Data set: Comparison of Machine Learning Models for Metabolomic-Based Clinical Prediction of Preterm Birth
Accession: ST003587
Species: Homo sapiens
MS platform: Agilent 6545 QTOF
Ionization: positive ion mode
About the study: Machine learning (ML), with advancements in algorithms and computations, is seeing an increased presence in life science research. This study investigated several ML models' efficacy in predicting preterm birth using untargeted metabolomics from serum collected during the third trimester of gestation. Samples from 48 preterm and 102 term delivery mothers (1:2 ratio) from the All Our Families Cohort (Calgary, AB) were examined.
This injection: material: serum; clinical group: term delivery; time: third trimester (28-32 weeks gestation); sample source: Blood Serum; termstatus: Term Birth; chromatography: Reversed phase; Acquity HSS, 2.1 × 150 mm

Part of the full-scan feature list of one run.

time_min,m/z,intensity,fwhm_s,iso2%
6.16,287.182,5.4e2,8,-
6.17,315.177,8.2e2,5,-
6.17,182.118,3.7e2,3,-
6.18,285.096,1.0e3,4,-
6.18,265.141,8.6e2,16,-
6.18,125.095,4.0e2,2,-
6.18,347.158,4.0e2,4,-
6.20,303.119,1.7e3,4,-
6.20,233.076,7.8e2,4,-
6.20,211.094,1.4e3,4,-
6.20,325.161,5.7e2,9,-
6.20,134.547,4.5e2,2,-
6.21,233.114,4.6e2,12,-
6.21,434.246,3.9e2,5,-
6.22,263.125,3.8e2,10,-
6.23,361.218,4.7e2,3,-
6.24,595.365,2.2e3,9,-
6.24,357.188,1.4e3,4,-
6.24,302.232,1.1e3,3,-
6.24,477.266,5.7e2,9,-
6.24,236.129,4.8e2,4,-
6.25,305.135,5.9e2,6,-
6.26,237.109,1.4e3,5,-
6.26,241.141,7.8e2,5,-
6.26,596.368,6.2e2,9,-
6.26,239.162,1.7e3,3,-
6.27,341.193,3.9e2,3,-
6.27,197.078,8.0e2,4,-
6.28,225.147,6.1e2,5,-
6.28,183.149,5.7e2,4,-
6.28,180.048,4.2e2,3,-
6.28,144.138,1.4e3,4,-
6.28,359.203,5.1e2,4,-
6.29,521.291,5.7e2,9,-
6.29,177.007,5.4e2,62,-
6.30,264.156,1.4e3,4,-
6.30,249.109,8.0e2,5,-
6.31,105.033,1.4e3,4,-
6.31,279.156,6.5e2,18,-
6.32,255.120,2.0e3,4,-
6.32,639.391,1.6e3,8,-
6.32,267.120,1.4e3,4,-
6.32,314.231,5.8e2,3,-
6.32,291.120,4.1e2,6,-
6.33,323.146,7.2e2,13,-
6.33,640.394,4.8e2,9,-
6.33,311.182,4.5e2,18,-
6.33,223.093,4.4e2,5,-
6.34,261.109,7.3e2,8,-
6.34,302.032,4.0e2,2,-
6.34,565.318,5.1e2,10,-
6.36,683.417,9.8e2,8,-
6.36,363.216,8.0e2,3,-
6.36,235.130,9.6e2,8,-
6.36,299.145,8.6e2,5,-
6.36,117.069,4.0e2,3,-
6.37,209.114,1.2e3,5,-
6.37,353.203,8.0e2,8,-
6.38,252.156,9.9e2,4,-
6.38,609.344,4.7e2,8,-
6.38,369.187,4.4e2,11,-
6.39,292.190,6.3e2,3,-
6.39,190.085,7.6e2,4,-
6.39,235.094,6.1e2,4,-
6.39,130.065,5.4e2,4,-
6.39,197.115,4.1e2,4,-
6.39,353.706,4.1e2,5,-
6.40,375.718,4.0e2,4,-
6.41,357.187,2.0e3,4,-
6.41,157.079,7.6e2,4,-
6.41,200.164,3.9e2,4,-
6.41,307.151,3.9e2,9,-
6.41,285.130,5.1e2,5,-
6.42,252.123,1.4e3,4,-
6.42,255.192,8.8e2,3,-
6.43,293.195,6.4e2,6,-
6.43,265.104,4.9e2,6,-
6.43,337.161,1.6e3,4,-
6.43,375.216,9.3e2,8,-
6.43,329.156,6.7e2,8,-
6.44,134.096,1.2e3,4,-
6.44,144.138,5.6e2,5,-
6.44,727.443,5.0e2,7,-
6.44,293.135,1.1e3,5,-
6.45,122.096,7.9e2,5,-
6.45,105.033,6.1e2,3,-
6.45,221.114,3.8e2,7,-
6.45,195.099,1.2e3,4,-
6.45,243.157,1.1e3,5,-
6.45,245.131,4.5e2,3,-
6.47,433.276,1.1e3,9,-
6.47,341.193,4.5e2,2,-
6.47,291.156,4.1e2,8,-
6.47,279.120,5.5e2,6,-
6.48,397.230,8.9e2,6,-
6.48,246.242,1.8e3,4,-
6.49,241.177,4.8e2,4,-
6.49,241.104,4.2e2,4,-
6.50,419.242,7.4e2,7,-
6.50,214.143,3.8e2,3,-
6.52,238.178,1.2e3,3,-
6.52,339.177,4.9e2,11,-
6.52,145.035,3.8e2,2,-
6.52,441.255,5.6e2,8,-
6.53,477.302,1.6e3,9,-
6.53,302.031,1.1e3,3,-
6.53,304.028,5.5e2,4,-
6.53,219.174,9.1e2,4,-
6.54,314.231,4.9e2,7,-
6.55,287.182,1.0e3,9,-
6.55,238.149,4.6e2,9,-
6.56,291.120,4.3e2,3,-
6.57,193.120,1.2e3,8,-
6.57,61.007,8.7e2,74,-
6.57,294.167,7.3e2,3,-
6.57,277.141,5.7e2,29,-
6.57,107.085,5.0e2,15,-
6.57,219.099,4.4e2,6,-
6.57,297.130,3.8e2,3,-
6.57,307.151,3.7e2,6,-
6.58,121.089,1.1e3,4,-
6.58,432.256,9.4e2,5,-
6.58,227.104,5.8e2,4,-
6.59,521.328,1.9e3,10,-
6.59,144.138,1.3e3,3,-
6.59,463.269,3.9e2,6,-
6.59,236.162,3.7e2,3,-
6.60,295.151,2.2e3,4,-
6.60,263.125,1.3e3,6,-
6.61,387.234,9.6e2,7,-
6.61,299.117,4.1e2,1,-
6.62,565.354,2.0e3,9,-
6.62,243.158,1.7e3,4,-
6.62,261.169,1.4e3,3,-
6.62,170.575,1.0e3,3,-
6.62,305.134,9.5e2,4,-
6.62,150.062,4.8e2,3,-
6.63,264.164,4.2e2,3,-
6.63,214.143,4.9e2,4,-
6.64,331.208,1.4e3,8,-
6.65,609.381,2.1e3,9,-
6.65,156.138,3.9e2,2,-
6.65,278.173,4.4e2,3,-
6.66,293.171,5.0e2,11,-
6.66,289.096,7.0e2,3,-
6.66,610.383,5.3e2,10,-
6.66,285.130,5.0e2,5,-
6.67,401.167,1.4e3,4,-
6.67,142.562,1.0e3,3,-
6.67,131.001,4.9e2,4,-
6.68,109.101,1.4e3,4,-
6.68,227.125,1.1e3,4,-
6.68,183.101,5.2e2,18,-
6.68,257.136,4.8e2,6,-
6.68,279.156,3.7e2,9,-
6.69,311.145,8.4e2,11,-
6.69,314.164,3.8e2,4,-
6.70,653.407,1.7e3,9,-
6.70,285.166,1.1e3,7,-
6.70,170.154,6.4e2,3,-
6.70,360.712,3.8e2,8,-
6.71,313.161,2.3e3,5,-
6.71,271.115,1.1e3,5,-
6.71,309.166,5.3e2,18,-
6.71,654.410,4.7e2,8,-
6.72,375.234,1.3e3,7,-
6.73,123.080,4.2e2,11,-
6.73,360.211,1.1e3,9,-
6.74,535.307,3.7e2,10,-
6.74,697.433,1.0e3,8,-
6.74,356.279,6.1e2,3,-
6.74,253.177,5.1e2,4,-
6.75,301.162,8.5e2,7,-
6.75,265.176,4.8e2,7,-
6.76,382.224,1.3e3,11,-
6.76,148.561,4.1e2,2,-
6.76,100.112,3.8e2,25,-
6.76,261.109,6.3e2,4,-
6.76,88.509,4.8e2,69,-
6.76,269.172,4.3e2,9,-
6.78,329.192,1.0e3,7,-
6.78,579.334,4.5e2,10,-
6.78,401.759,3.9e2,6,-
6.78,404.237,1.1e3,9,-
6.78,237.109,9.8e2,5,-
6.78,101.949,8.1e2,62,-
6.78,419.260,6.7e2,7,-
6.78,177.089,6.1e2,3,-
6.78,297.130,4.9e2,6,-
6.78,313.197,3.7e2,4,-
6.79,334.237,1.7e3,4,-
6.79,226.973,7.8e2,3,-
6.79,741.459,5.6e2,8,-
6.79,257.172,4.1e2,5,-
6.80,193.120,8.8e2,4,-
6.80,404.739,4.8e2,10,-
6.81,291.156,3.7e2,15,-
6.81,623.359,3.8e2,9,-
6.82,210.146,1.5e3,3,-
6.82,188.164,6.7e2,4,-
